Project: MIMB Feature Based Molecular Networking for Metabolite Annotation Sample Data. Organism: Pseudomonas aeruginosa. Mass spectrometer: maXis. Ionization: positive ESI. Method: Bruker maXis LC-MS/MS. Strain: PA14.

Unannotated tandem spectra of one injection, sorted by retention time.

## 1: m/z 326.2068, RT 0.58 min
mass                Relative intensity
70.067              27.5
71.069              9.5
84.044              4.8
86.098              20.7
87.103              4.8
98.062              6.2
100.067             4.2
116.069             34.6
120.065             4.5
124.111             4.3
146.074             4.3
175.080             4.8
183.148             14.3
211.105             4.5
211.147             7.3
213.123             100.0
214.128             16.7
223.106             4.6

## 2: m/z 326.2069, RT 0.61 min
mass                Relative intensity
70.066              35.2
86.098              21.4
98.062              9.7
98.976              8.0
116.070             32.4
126.057             7.8
137.087             6.4
167.153             7.0
169.103             6.0
183.149             12.7
186.981             4.7
211.139             6.8
213.123             100.0
214.126             14.1
223.082             4.7
229.149             6.9
267.066             6.0
287.071             4.3

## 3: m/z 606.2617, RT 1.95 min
mass                Relative intensity
136.076             17.3
147.077             17.1
169.133             18.3
197.128             29.2
203.103             11.7
217.082             5.9
227.103             12.4
231.096             8.0
233.128             12.5
244.129             100.0
245.076             8.0
245.132             17.0
261.123             11.2
346.127             9.2
407.193             9.7
504.247             8.1
603.314             22.8
604.316             12.3

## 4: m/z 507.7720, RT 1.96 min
mass                Relative intensity
110.072             6.4
199.106             6.7
213.125             11.1
217.118             47.6
218.120             9.4
230.112             10.1
266.125             10.5
296.163             8.7
314.170             100.0
315.175             19.6
337.195             9.4
342.183             12.2
345.165             7.5
351.189             12.3
399.718             12.7
474.210             16.1
476.263             11.9
491.242             6.5

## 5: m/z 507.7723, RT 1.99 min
mass                Relative intensity
217.117             51.0
218.122             5.8
237.117             6.1
266.125             11.5
296.159             5.9
314.170             100.0
315.174             16.4
328.187             9.5
342.186             7.3
351.189             7.0
351.694             6.2
363.180             9.5
399.716             8.4
474.209             12.3
476.261             13.2
491.237             7.2
498.770             7.5
507.775             6.9

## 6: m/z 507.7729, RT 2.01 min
mass                Relative intensity
70.066              5.8
217.117             42.3
266.125             12.0
296.160             5.9
314.171             100.0
315.173             16.4
328.187             7.3
328.682             6.0
337.193             6.0
342.185             7.2
351.191             8.4
363.177             6.3
399.718             6.0
474.209             11.9
476.261             10.0
491.236             6.0
498.767             6.6
507.772             4.5

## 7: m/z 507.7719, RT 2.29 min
mass                Relative intensity
70.067              10.7
213.124             9.2
217.118             42.8
266.124             11.7
296.161             8.0
314.171             100.0
315.173             12.5
328.187             6.2
337.190             11.0
351.194             12.0
363.175             7.4
399.718             6.3
474.211             11.4
475.215             5.9
476.262             8.9
491.232             5.8
498.765             8.4
507.771             6.8

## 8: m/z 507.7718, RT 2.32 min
mass                Relative intensity
217.118             43.8
229.155             9.9
266.125             10.8
296.161             9.0
314.170             100.0
315.174             20.5
328.187             12.2
328.681             6.1
351.190             10.1
363.176             9.1
392.162             7.1
399.715             10.4
473.228             7.0
474.209             16.1
476.262             13.1
491.237             9.6
498.769             8.2
507.772             8.9

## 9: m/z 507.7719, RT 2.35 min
mass                Relative intensity
70.066              11.0
181.095             11.5
213.123             24.1
217.117             36.2
229.155             29.1
245.095             32.5
255.110             8.9
263.138             9.2
266.125             17.5
314.170             100.0
315.176             13.6
328.166             13.5
337.194             16.1
392.167             34.5
393.164             12.0
399.719             8.8
443.229             10.3
474.217             12.3

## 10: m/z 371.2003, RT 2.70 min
mass                Relative intensity
70.066              32.3
120.081             51.8
133.061             7.9
155.082             36.1
183.149             31.2
188.144             8.1
213.087             34.6
217.133             36.1
229.154             100.0
230.114             43.5
240.170             9.9
245.128             10.1
252.134             10.8
284.138             7.6
302.148             17.5
337.225             21.7
338.230             7.2
365.221             15.5

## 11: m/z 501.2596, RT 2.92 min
mass                Relative intensity
70.066              13.5
115.089             3.7
133.061             9.4
155.083             5.9
183.150             5.5
211.145             4.9
212.107             3.8
213.086             19.9
223.088             4.2
229.153             6.1
230.114             100.0
231.114             8.1
244.130             5.7
261.126             5.4
337.225             7.6
365.220             11.4
395.168             4.0
414.129             3.8

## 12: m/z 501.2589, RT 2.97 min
mass                Relative intensity
70.066              7.5
116.069             2.8
120.082             3.1
133.060             6.2
136.077             4.1
155.081             5.6
183.151             5.3
185.164             5.1
213.085             9.9
230.112             100.0
231.116             8.5
232.120             3.6
252.132             3.3
330.166             4.0
337.224             12.3
365.218             8.7
408.196             3.4
484.291             4.4

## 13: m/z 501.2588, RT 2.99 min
mass                Relative intensity
70.067              12.3
116.071             3.2
120.080             4.9
133.060             8.3
136.076             2.8
155.082             3.7
183.147             4.3
185.165             3.0
213.086             9.8
230.113             100.0
231.117             6.1
261.122             4.9
269.159             3.2
337.226             13.4
365.219             10.3
408.192             2.8
476.256             4.1
484.293             3.2

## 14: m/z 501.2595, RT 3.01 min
mass                Relative intensity
70.067              6.2
116.071             4.5
120.083             4.7
133.062             8.2
155.081             6.4
183.151             5.6
213.086             12.1
229.157             3.6
230.113             100.0
231.116             8.1
233.127             4.9
240.171             2.9
252.137             4.9
261.125             6.6
337.224             9.0
338.228             3.0
365.222             10.8
484.302             3.0

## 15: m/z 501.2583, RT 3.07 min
mass                Relative intensity
70.066              9.7
133.061             5.2
155.082             4.3
183.150             3.7
213.087             12.4
217.134             2.2
229.154             2.8
230.113             100.0
231.116             11.1
233.128             3.5
252.134             4.3
261.123             4.6
337.224             12.1
338.226             2.5
365.219             8.0
366.222             2.4
399.204             2.4
476.255             2.5

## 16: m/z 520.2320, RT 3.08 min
mass                Relative intensity
136.075             7.2
391.680             19.4
392.182             6.5
422.207             4.9
430.191             8.9
430.691             5.0
438.704             5.7
462.719             5.1
463.217             18.6
463.718             8.0
475.727             50.6
476.230             20.5
476.729             9.4
511.720             78.4
512.220             36.7
512.725             15.8
513.236             6.1
520.233             100.0

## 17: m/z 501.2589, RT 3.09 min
mass                Relative intensity
70.067              7.2
133.060             4.9
155.082             3.3
183.149             6.0
213.087             13.3
230.113             100.0
231.116             10.4
233.127             3.2
245.129             2.3
252.135             3.3
261.124             4.5
337.223             10.8
338.226             2.1
365.219             6.6
408.191             2.6
476.257             2.2

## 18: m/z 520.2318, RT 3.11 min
mass                Relative intensity
136.075             9.5
391.682             17.9
392.183             5.9
394.197             11.6
394.700             6.6
430.186             8.1
438.702             8.7
439.202             7.0
463.214             12.5
463.713             11.9
475.726             55.1
476.228             35.2
476.732             12.6
511.720             89.5
512.220             59.5
512.723             12.6
513.228             7.4
520.232             100.0

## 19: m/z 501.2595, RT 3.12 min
mass                Relative intensity
70.066              10.7
120.081             2.4
133.061             4.8
155.082             3.4
183.149             5.7
213.087             14.7
230.113             100.0
231.117             10.9
233.127             3.5
245.129             3.0
252.135             3.2
261.122             5.6
337.224             11.1
338.228             4.3
365.220             11.2
366.221             2.4
399.201             2.6
408.191             3.4

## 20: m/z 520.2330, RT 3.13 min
mass                Relative intensity
136.075             9.5
230.114             13.5
391.685             9.3
430.181             10.3
430.689             7.8
439.203             7.5
463.213             17.6
463.716             13.0
466.714             8.2
475.729             47.3
476.228             33.4
504.728             7.6
511.723             70.9
512.224             75.4
512.737             15.9
513.233             13.0
514.234             8.3
520.234             100.0

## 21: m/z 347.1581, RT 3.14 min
mass                Relative intensity
86.098              9.9
91.053              8.9
110.072             14.8
116.069             36.4
119.049             14.2
130.070             9.8
136.075             100.0
211.140             7.8
223.158             14.6
229.156             15.2
234.126             11.1
251.150             21.5
261.138             14.8
272.133             9.6
275.167             7.6
310.145             9.8
323.134             7.8
333.151             8.8

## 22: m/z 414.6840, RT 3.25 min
mass                Relative intensity
86.098              23.4
119.049             7.5
129.104             6.2
136.076             43.3
204.064             7.2
305.123             14.9
310.153             9.0
313.155             8.1
326.158             6.5
333.154             26.1
333.660             11.8
335.141             7.3
358.142             100.0
359.148             9.6
361.156             14.1
391.684             7.2
406.169             17.9
414.686             84.5

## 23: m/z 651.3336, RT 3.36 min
mass                Relative intensity
70.066              13.8
167.081             21.7
195.146             10.3
211.143             14.4
212.102             52.7
215.141             9.5
223.142             15.2
229.155             100.0
230.155             8.6
309.148             10.4
325.192             9.0
326.174             11.6
377.219             14.8
423.195             9.2
426.674             8.2
440.251             8.8
468.164             8.1
543.268             8.3

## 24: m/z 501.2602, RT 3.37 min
mass                Relative intensity
130.072             8.8
133.060             10.8
183.149             13.4
201.112             9.1
213.089             18.6
215.139             16.1
223.087             8.5
229.155             12.5
230.114             100.0
231.119             17.3
261.126             12.9
301.196             10.2
329.193             9.2
335.160             8.4
337.228             8.7
365.218             9.4
366.215             12.6
499.281             10.7

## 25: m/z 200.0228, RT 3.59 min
mass                Relative intensity
98.976              100.0
102.966             6.9
106.991             7.2
117.936             6.9
120.954             10.9
122.949             10.5
125.087             9.3
129.043             7.6
132.957             11.2
138.963             16.5
140.956             9.9
145.009             6.9
150.959             11.2
156.959             8.2
169.079             13.6
170.081             9.9
179.060             15.5
197.071             8.6

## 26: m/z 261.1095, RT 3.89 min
mass                Relative intensity
86.063              7.4
98.976              100.0
117.002             11.2
124.030             10.9
127.039             7.0
132.041             12.6
143.994             9.4
148.085             7.0
158.996             14.0
161.009             8.0
162.015             10.7
175.065             15.1
186.929             6.9
200.928             9.1
202.995             7.2
207.056             8.6
214.211             8.7
219.177             6.9

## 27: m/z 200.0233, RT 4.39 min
mass                Relative intensity
70.959              6.7
71.956              6.7
72.080              7.2
72.937              19.1
74.931              7.6
84.961              12.4
98.976              100.0
116.989             8.6
122.947             14.5
138.954             7.4
140.961             9.1
142.952             9.5
146.951             7.4
153.045             7.6
160.117             10.8
168.067             13.5
169.073             13.4
179.062             10.6

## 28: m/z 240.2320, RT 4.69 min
mass                Relative intensity
98.976              9.4
130.066             5.2
145.050             3.2
156.084             2.0
158.060             3.4
159.068             100.0
160.072             10.5
168.080             7.9
172.076             29.0
173.081             4.4
184.075             40.4
185.082             13.0
186.087             3.9
200.108             2.1

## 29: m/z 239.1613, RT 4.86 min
mass                Relative intensity
65.043              7.3
74.953              7.0
91.053              6.4
97.969              6.6
98.975              100.0
100.979             7.9
101.950             6.4
114.089             7.0
123.090             7.2
130.071             9.2
145.009             6.3
155.995             6.9
158.968             6.9
159.067             40.8
168.095             6.3
172.073             21.3
181.994             7.4
185.082             13.7

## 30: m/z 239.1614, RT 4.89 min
mass                Relative intensity
89.060              4.2
98.976              100.0
99.979              4.6
101.951             4.0
104.992             4.4
116.985             6.2
122.068             5.6
130.070             5.8
131.007             4.2
158.066             3.8
159.068             29.2
159.115             4.6
168.083             3.8
172.079             14.9
178.078             4.0
184.077             11.6
197.012             4.7
197.123             3.9

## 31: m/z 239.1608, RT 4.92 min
mass                Relative intensity
78.044              4.2
79.057              4.9
97.994              3.9
98.976              100.0
101.952             7.3
117.003             3.9
130.081             4.4
137.071             4.7
152.050             4.1
155.987             5.3
159.067             39.4
160.989             5.8
162.942             4.1
170.953             4.2
172.074             6.6
180.977             8.0
184.078             7.8
207.096             4.1

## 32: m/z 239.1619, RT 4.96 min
mass                Relative intensity
93.005              5.6
95.088              5.6
98.976              100.0
99.979              12.9
102.999             7.8
106.039             7.1
109.992             5.8
116.984             13.4
118.063             6.2
130.068             6.1
132.995             5.7
138.972             5.7
158.058             6.9
159.068             14.3
160.072             10.2
172.076             15.6
182.966             6.1
193.147             5.6

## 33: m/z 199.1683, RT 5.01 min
mass                Relative intensity
77.042              6.1
79.056              6.0
81.016              8.6
84.961              13.0
94.038              6.5
98.975              100.0
101.948             8.1
111.121             5.8
116.985             17.9
118.922             6.6
120.953             13.4
127.012             8.8
136.935             6.6
142.061             6.8
142.078             6.9
142.957             12.7
169.078             8.4
179.059             13.6

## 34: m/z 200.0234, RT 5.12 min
mass                Relative intensity
70.067              7.8
83.983              6.9
84.961              15.8
91.056              9.8
98.064              6.6
98.976              100.0
102.013             8.1
102.033             6.1
103.053             6.7
116.987             6.0
118.966             6.0
122.947             7.1
123.017             6.5
131.056             8.1
132.958             8.3
137.964             6.2
140.956             14.5
169.079             14.2

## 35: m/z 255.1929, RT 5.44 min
mass                Relative intensity
76.927              5.7
93.059              5.1
97.999              4.6
98.976              40.6
106.065             4.5
109.103             4.7
146.059             24.0
147.066             19.9
147.086             5.5
158.013             7.8
159.073             8.8
160.923             4.9
169.021             6.8
173.086             13.1
175.063             100.0
186.054             13.8
188.071             42.7
189.080             16.7

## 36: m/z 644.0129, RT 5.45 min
mass                Relative intensity
101.060             23.6
125.095             52.4
129.054             35.1
147.062             33.3
161.061             22.2
171.138             40.5
211.134             40.9
292.959             26.2
315.109             97.3
353.229             100.0
354.234             41.8
357.192             30.2
427.035             24.9
434.255             22.7
479.455             24.0
499.277             56.9
500.295             23.6
503.251             22.7

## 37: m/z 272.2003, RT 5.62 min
mass                Relative intensity
130.066             2.6
158.060             2.5
159.068             91.4
160.072             11.6
168.080             8.8
172.075             43.6
173.081             8.0
184.075             73.1
185.082             30.6
186.090             10.8
198.091             4.9
270.185             34.9
272.200             100.0

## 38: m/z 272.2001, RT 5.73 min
mass                Relative intensity
145.051             6.4
147.044             5.1
158.061             7.7
159.068             100.0
160.071             18.3
165.060             5.3
168.079             9.7
172.076             38.9
173.078             8.4
175.064             9.1
184.076             69.7
185.081             25.8
186.088             11.7
188.069             5.2
198.089             11.1
270.185             32.4
270.313             4.1
272.201             97.9

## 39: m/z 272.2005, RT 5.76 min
mass                Relative intensity
130.068             4.5
144.045             4.5
145.051             3.9
146.062             4.9
159.068             87.5
160.073             10.5
161.095             3.8
168.079             10.0
172.075             36.6
173.083             8.4
175.061             11.3
176.065             4.0
184.075             80.8
185.083             22.8
186.088             10.0
200.106             4.7
270.186             21.6
272.200             100.0

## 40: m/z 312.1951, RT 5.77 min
mass                Relative intensity
130.062             10.4
144.046             14.9
158.058             34.9
159.069             26.5
160.076             16.2
172.077             27.8
175.064             15.5
183.069             18.0
184.077             100.0
185.082             32.3
188.072             18.5
196.073             18.1
197.082             13.3
198.090             13.8
210.087             21.4
224.107             16.3
238.123             11.9
312.198             20.5

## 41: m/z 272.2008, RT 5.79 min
mass                Relative intensity
92.062              3.3
98.974              3.2
130.064             5.0
146.060             6.4
158.061             3.7
159.068             81.1
160.074             20.0
168.083             6.5
172.075             37.7
173.082             6.5
175.063             9.0
184.076             62.8
185.081             24.6
186.091             10.6
198.092             4.6
199.097             3.5
270.184             36.3
272.200             100.0

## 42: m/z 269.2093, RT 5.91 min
mass                Relative intensity
97.993              5.8
98.991              7.4
100.992             5.5
108.000             5.6
159.068             78.1
160.072             16.8
168.079             18.9
172.075             29.9
173.082             9.2
175.064             9.5
183.043             6.7
184.076             100.0
185.082             26.2
186.049             8.3
186.091             9.6
186.129             5.5
198.091             8.5
201.080             6.7

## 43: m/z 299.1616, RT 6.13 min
mass                Relative intensity
97.102              26.1
146.943             28.9
159.069             65.6
159.122             57.8
161.007             24.3
169.020             30.7
172.077             57.3
188.071             31.7
199.133             45.0
214.093             26.6
240.227             25.7
255.196             25.7
257.247             32.6
265.219             33.9
267.195             34.9
282.278             36.2
296.202             100.0
299.163             68.8

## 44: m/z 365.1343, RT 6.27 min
mass                Relative intensity
73.030              27.0
77.009              9.4
85.103              8.6
105.001             100.0
106.004             13.3
106.997             8.9
113.009             6.1
159.119             5.7
160.958             8.0
176.931             6.7
177.020             9.3
182.075             5.0
196.072             5.0
199.040             6.1
324.326             64.0
325.330             16.7
333.165             6.3
365.135             10.7

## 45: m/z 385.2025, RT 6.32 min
mass                Relative intensity
99.086              6.9
137.132             7.3
166.039             9.1
209.083             5.7
227.099             8.5
267.231             6.0
269.123             6.4
283.224             6.3
287.185             9.5
312.932             6.1
313.178             10.8
323.231             6.4
323.755             5.8
324.326             100.0
325.330             26.8
326.344             8.3
383.167             6.5
385.199             11.7

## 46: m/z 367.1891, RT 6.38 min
mass                Relative intensity
117.996             4.7
135.008             4.5
137.130             4.5
167.109             6.7
176.068             4.7
185.030             4.3
203.053             4.9
222.077             4.6
234.958             4.5
268.260             25.1
283.052             4.7
293.204             5.1
301.146             6.0
324.324             100.0
325.328             20.5
327.201             4.7
334.877             4.8
365.093             6.7

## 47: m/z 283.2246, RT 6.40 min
mass                Relative intensity
93.036              4.8
117.003             5.3
121.031             7.2
146.059             6.3
147.070             10.9
149.023             100.0
150.028             48.1
160.075             6.4
160.992             6.1
173.017             5.7
175.063             81.5
176.072             7.4
186.056             47.1
188.073             12.3
200.069             9.9
200.110             6.1
202.089             5.5
216.095             7.6

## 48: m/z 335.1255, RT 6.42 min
mass                Relative intensity
91.056              10.2
141.100             7.4
149.062             8.5
197.986             5.5
201.119             4.8
203.070             5.7
204.108             5.9
215.032             5.7
240.267             28.4
241.274             8.8
259.091             4.9
259.166             8.0
294.043             5.4
319.264             7.6
331.193             4.9
332.332             100.0
333.335             39.5
335.121             31.6

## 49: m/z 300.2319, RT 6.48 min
mass                Relative intensity
130.064             1.4
158.060             2.3
159.068             67.1
160.072             8.2
168.081             9.6
172.075             38.9
173.081             8.1
183.070             2.1
184.075             57.0
185.082             30.8
186.090             13.2
198.090             6.7
199.098             2.0
214.119             1.7
298.217             55.8
300.232             100.0

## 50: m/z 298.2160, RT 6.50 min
mass                Relative intensity
125.095             4.7
130.065             3.4
146.061             4.1
158.061             3.5
159.068             71.7
160.073             8.1
160.992             3.4
168.081             13.5
172.075             39.4
173.083             7.4
184.075             100.0
185.082             61.3
186.090             20.7
187.094             2.6
198.090             12.1
199.099             3.7
212.109             2.9
298.216             85.8

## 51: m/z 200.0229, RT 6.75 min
mass                Relative intensity
70.067              8.6
72.939              10.7
77.038              6.6
81.964              9.5
91.055              7.2
97.992              8.5
98.977              100.0
99.071              7.3
102.974             8.2
115.055             9.9
116.988             9.2
118.072             8.0
140.959             7.4
142.958             16.8
144.079             6.7
158.972             7.2
168.068             10.4
197.070             10.2

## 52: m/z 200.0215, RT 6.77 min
mass                Relative intensity
71.952              4.7
84.961              11.1
90.047              4.3
96.962              4.1
98.976              100.0
101.951             4.4
103.054             4.4
114.948             4.8
116.989             7.4
118.037             5.1
129.066             4.4
134.026             5.3
141.137             4.4
142.951             5.7
153.027             4.1
163.097             8.7
168.068             11.3
169.076             15.4

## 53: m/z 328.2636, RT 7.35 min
mass                Relative intensity
80.947              5.2
98.982              8.5
158.066             5.5
159.068             33.0
160.070             16.0
168.082             6.7
172.075             30.3
175.018             6.3
184.077             37.0
185.084             31.3
186.092             9.8
195.029             5.7
267.165             4.9
268.264             7.4
298.213             5.0
310.312             6.0
326.247             45.3
328.264             100.0

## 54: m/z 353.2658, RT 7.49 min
mass                Relative intensity
80.951              13.2
83.022              12.0
86.975              11.8
159.068             37.2
172.077             100.0
173.082             44.5
184.077             12.2
186.093             36.5
187.062             11.3
197.023             12.0
203.084             12.2
214.123             11.5
227.098             14.6
235.096             12.2
271.162             12.0
282.258             13.2
293.185             26.3
295.193             23.8

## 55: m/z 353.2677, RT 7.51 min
mass                Relative intensity
96.099              13.0
128.988             16.6
130.079             15.0
142.938             11.5
149.063             11.3
159.067             48.2
161.005             13.7
172.077             100.0
173.083             30.8
185.087             12.2
186.091             35.4
189.162             11.1
236.987             11.1
247.239             12.2
287.848             13.0
295.191             28.3
296.295             14.4
298.253             13.5

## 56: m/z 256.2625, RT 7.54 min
mass                Relative intensity
69.072              2.5
98.976              16.8
105.031             3.0
118.068             2.8
129.041             2.5
130.063             9.8
146.007             2.8
146.059             10.4
147.067             14.1
148.069             2.7
160.993             4.4
175.062             100.0
176.066             10.5
186.055             18.1
187.054             3.6
188.068             17.0
189.078             10.2
256.264             4.8

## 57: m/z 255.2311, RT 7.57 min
mass                Relative intensity
90.049              4.3
97.992              5.1
98.977              11.3
100.933             4.9
104.049             6.0
121.994             4.7
130.066             6.9
146.062             13.5
147.072             6.4
150.055             4.6
159.047             5.1
174.057             5.6
175.062             100.0
176.067             5.4
184.085             4.0
186.055             18.0
187.055             6.3
188.069             11.7

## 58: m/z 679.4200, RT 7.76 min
mass                Relative intensity
89.060              4.8
170.007             4.7
176.857             5.1
213.111             5.5
240.913             4.9
268.125             4.8
269.002             4.7
306.769             5.8
308.960             5.2
311.108             5.4
323.190             7.6
353.055             5.1
379.247             6.1
401.220             5.1
433.186             4.9
435.210             8.8
659.265             5.2
679.421             100.0

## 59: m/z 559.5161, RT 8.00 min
mass                Relative intensity
105.070             6.6
118.971             6.6
132.991             6.5
157.023             7.4
161.031             10.9
176.989             6.3
203.098             6.2
217.081             10.5
230.006             8.0
230.967             6.3
345.045             7.4
356.072             7.0
357.065             6.9
365.111             8.6
366.124             7.3
520.247             6.5
556.352             9.4
559.516             100.0

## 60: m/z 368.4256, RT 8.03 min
mass                Relative intensity
85.103              2.1
110.072             2.1
131.065             1.9
136.075             2.1
140.068             3.3
151.111             2.1
213.118             1.9
221.153             2.1
227.872             2.4
228.060             1.9
245.043             2.0
254.990             2.0
268.263             6.0
269.269             3.4
324.326             21.3
325.327             4.7
365.106             4.9
368.425             100.0

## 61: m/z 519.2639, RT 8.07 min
mass                Relative intensity
149.044             4.3
174.115             4.2
180.096             4.8
209.087             4.3
281.056             6.7
283.044             5.5
293.024             5.1
302.232             4.7
306.047             5.2
307.109             10.4
343.232             4.2
380.967             4.2
403.964             4.3
417.235             5.6
421.260             4.8
438.204             4.4
515.392             7.4
519.263             100.0

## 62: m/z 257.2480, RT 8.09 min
mass                Relative intensity
84.087              2.9
89.040              2.6
98.972              3.9
104.051             3.1
117.070             4.4
120.077             3.9
133.051             7.5
146.059             19.1
147.067             25.4
148.068             3.0
159.068             3.0
162.057             3.0
175.063             100.0
176.065             8.4
186.055             16.0
187.056             2.7
188.070             21.6
189.076             8.6

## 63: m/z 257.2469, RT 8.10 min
mass                Relative intensity
88.077              2.3
93.071              3.8
98.976              3.9
105.071             4.1
130.063             5.2
132.079             2.1
145.088             2.2
146.059             12.0
147.068             19.8
149.069             2.5
172.087             2.1
174.054             7.7
175.063             100.0
176.067             7.7
177.100             2.1
186.055             14.1
188.070             19.5
189.079             4.9

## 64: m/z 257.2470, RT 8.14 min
mass                Relative intensity
104.049             2.4
116.051             2.2
122.109             2.8
126.945             2.3
129.056             3.0
137.088             2.1
146.061             15.0
147.068             8.4
162.055             4.1
166.070             3.1
174.054             5.7
175.062             100.0
176.068             4.0
186.056             8.1
188.072             8.1

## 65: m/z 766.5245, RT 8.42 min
mass                Relative intensity
109.104             10.4
135.005             11.3
135.116             18.1
184.074             12.5
195.003             100.0
227.131             15.8
313.275             12.8
354.276             13.0
367.284             15.1
380.184             11.6
381.306             10.9
382.302             13.3
437.218             18.1
495.406             58.7
496.408             20.3
497.412             15.0
511.402             18.8
577.519             44.8

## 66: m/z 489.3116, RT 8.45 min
mass                Relative intensity
87.049              8.4
135.002             7.2
251.044             26.0
265.061             14.7
266.066             7.7
307.109             50.0
308.110             10.4
312.298             7.9
321.122             30.3
322.129             20.2
363.171             100.0
364.179             10.4
377.187             39.1
378.188             11.9
419.232             18.4
420.241             11.4
476.308             7.7
487.360             6.4

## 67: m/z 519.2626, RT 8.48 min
mass                Relative intensity
104.993             6.7
132.107             5.7
153.094             4.7
162.997             4.9
173.140             4.5
192.044             4.6
296.234             4.5
307.109             6.3
309.120             4.6
363.179             5.3
364.171             5.2
371.156             6.2
413.208             4.9
469.271             4.6
475.725             4.5
480.266             4.5
483.373             4.5
519.261             100.0

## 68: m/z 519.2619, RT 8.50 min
mass                Relative intensity
116.070             3.6
140.069             3.7
159.062             9.9
161.131             5.0
174.017             3.5
174.135             3.7
230.998             3.7
256.100             3.5
258.955             4.6
262.986             4.0
291.068             4.2
317.211             4.2
352.895             3.7
363.166             5.7
365.115             4.0
401.223             6.9
479.270             11.5
519.262             100.0

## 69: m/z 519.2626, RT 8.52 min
mass                Relative intensity
108.054             6.3
135.011             8.3
205.071             9.9
215.129             8.7
229.971             7.3
230.939             8.6
269.131             6.8
307.110             10.8
333.102             8.1
339.961             8.1
359.223             6.3
363.174             19.8
378.127             6.5
389.141             8.2
459.321             6.3
463.247             9.4
516.399             8.7
519.262             100.0

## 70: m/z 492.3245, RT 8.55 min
mass                Relative intensity
107.964             7.8
135.003             19.8
145.083             7.1
157.061             7.0
201.055             7.0
251.048             30.6
307.112             74.9
308.117             11.3
309.123             7.6
363.170             100.0
364.178             8.6
365.177             7.8
392.337             7.1
419.233             9.6
420.238             11.2
441.218             8.6
475.301             10.2
476.316             7.9

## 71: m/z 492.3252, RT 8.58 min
mass                Relative intensity
135.005             9.4
150.977             10.1
161.017             6.8
187.099             6.6
251.047             22.2
252.051             7.2
253.223             6.8
295.193             8.8
301.151             6.8
307.110             35.2
308.116             9.7
363.173             100.0
364.173             18.0
377.189             22.4
419.230             11.5
438.300             6.7
475.300             11.0
489.365             8.3

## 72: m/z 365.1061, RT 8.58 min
mass                Relative intensity
97.065              10.4
99.044              11.3
121.048             9.3
123.118             18.4
125.095             9.3
149.092             11.1
183.211             9.8
211.061             9.8
211.086             10.9
215.027             13.4
223.113             9.1
239.103             9.5
250.984             10.0
254.244             9.3
311.278             10.2
324.327             100.0
325.328             12.5
363.221             10.4

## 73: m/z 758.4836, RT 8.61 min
mass                Relative intensity
149.060             13.7
163.110             9.4
184.073             67.2
203.089             14.5
219.173             58.4
220.179             15.4
351.145             100.0
352.148             27.6
407.209             37.7
457.188             39.4
458.200             10.9
459.193             10.0
463.272             14.6
513.256             11.4
517.205             32.9
519.267             9.3
569.318             7.8
591.530             10.9

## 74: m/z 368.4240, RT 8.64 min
mass                Relative intensity
104.992             1.9
129.996             2.1
140.065             1.9
147.002             2.0
151.046             1.9
179.007             2.7
184.895             3.0
203.055             5.1
213.113             1.9
268.260             6.4
269.268             2.0
282.271             2.1
283.263             2.0
324.166             1.9
324.326             12.4
325.331             6.7
365.106             4.1
368.423             100.0
